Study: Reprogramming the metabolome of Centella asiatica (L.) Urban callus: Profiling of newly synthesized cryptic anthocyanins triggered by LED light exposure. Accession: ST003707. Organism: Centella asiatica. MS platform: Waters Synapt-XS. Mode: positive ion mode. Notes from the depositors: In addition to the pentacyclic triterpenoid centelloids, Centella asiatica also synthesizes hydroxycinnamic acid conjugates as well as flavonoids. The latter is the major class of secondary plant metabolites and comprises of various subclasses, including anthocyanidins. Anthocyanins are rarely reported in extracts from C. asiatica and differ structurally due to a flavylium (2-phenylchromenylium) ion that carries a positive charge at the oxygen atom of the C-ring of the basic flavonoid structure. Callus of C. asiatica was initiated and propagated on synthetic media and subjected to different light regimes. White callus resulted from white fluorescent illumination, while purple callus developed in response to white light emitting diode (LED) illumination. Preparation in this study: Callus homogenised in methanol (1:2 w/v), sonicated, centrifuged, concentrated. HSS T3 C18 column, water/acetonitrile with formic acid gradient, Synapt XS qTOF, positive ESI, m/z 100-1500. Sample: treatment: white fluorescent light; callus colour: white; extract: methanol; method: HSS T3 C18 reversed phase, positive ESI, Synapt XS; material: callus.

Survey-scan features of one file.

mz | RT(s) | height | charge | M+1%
936.457 | 593 | 2.6e2 | - | -
936.425 | 593 | 4.1e2 | - | -
751.365 | 593 | 4.1e2 | 1 | 36
751.338 | 593 | 2.9e2 | - | -
691.322 | 593 | 2.4e2 | - | -
419.210 | 594 | 4.5e2 | - | -
598.300 | 594 | 3.4e2 | 1 | 39
686.321 | 594 | 3.5e2 | 1 | 42
603.259 | 594 | 3.0e2 | - | -
431.272 | 594 | 4.2e2 | - | -
861.541 | 594 | 2.7e2 | - | -
691.298 | 594 | 2.5e2 | 1 | 29
691.269 | 594 | 2.2e2 | 1 | 28
861.529 | 595 | 3.2e2 | 1 | 59
431.265 | 595 | 3.7e2 | - | -
224.149 | 595 | 2.8e2 | - | -
354.317 | 595 | 2.5e2 | - | -
691.284 | 595 | 2.2e2 | 1 | 33
688.306 | 595 | 6.6e2 | 1 | 33
490.288 | 595 | 3.0e2 | - | -
689.302 | 595 | 2.4e2 | - | -
750.362 | 596 | 5.0e2 | - | -
293.208 | 596 | 2.4e2 | - | -
548.670 | 596 | 3.2e2 | 2 | 45
287.079 | 596 | 2.7e2 | - | -
603.181 | 596 | 2.9e2 | - | -
287.083 | 596 | 2.8e2 | - | -
889.279 | 596 | 2.1e2 | - | -
729.231 | 596 | 5.5e2 | - | -
200.004 | 596 | 2.6e2 | - | -
548.167 | 596 | 5.0e2 | - | -
747.247 | 597 | 3.2e2 | 1 | 53
536.156 | 597 | 2.4e2 | - | -
452.295 | 597 | 2.1e2 | - | -
501.185 | 597 | 3.8e2 | - | -
247.189 | 597 | 3.5e2 | - | -
730.237 | 597 | 2.3e2 | 1 | 48
200.007 | 598 | 2.6e2 | - | -
280.118 | 598 | 2.1e2 | - | -
442.221 | 598 | 4.0e2 | - | -
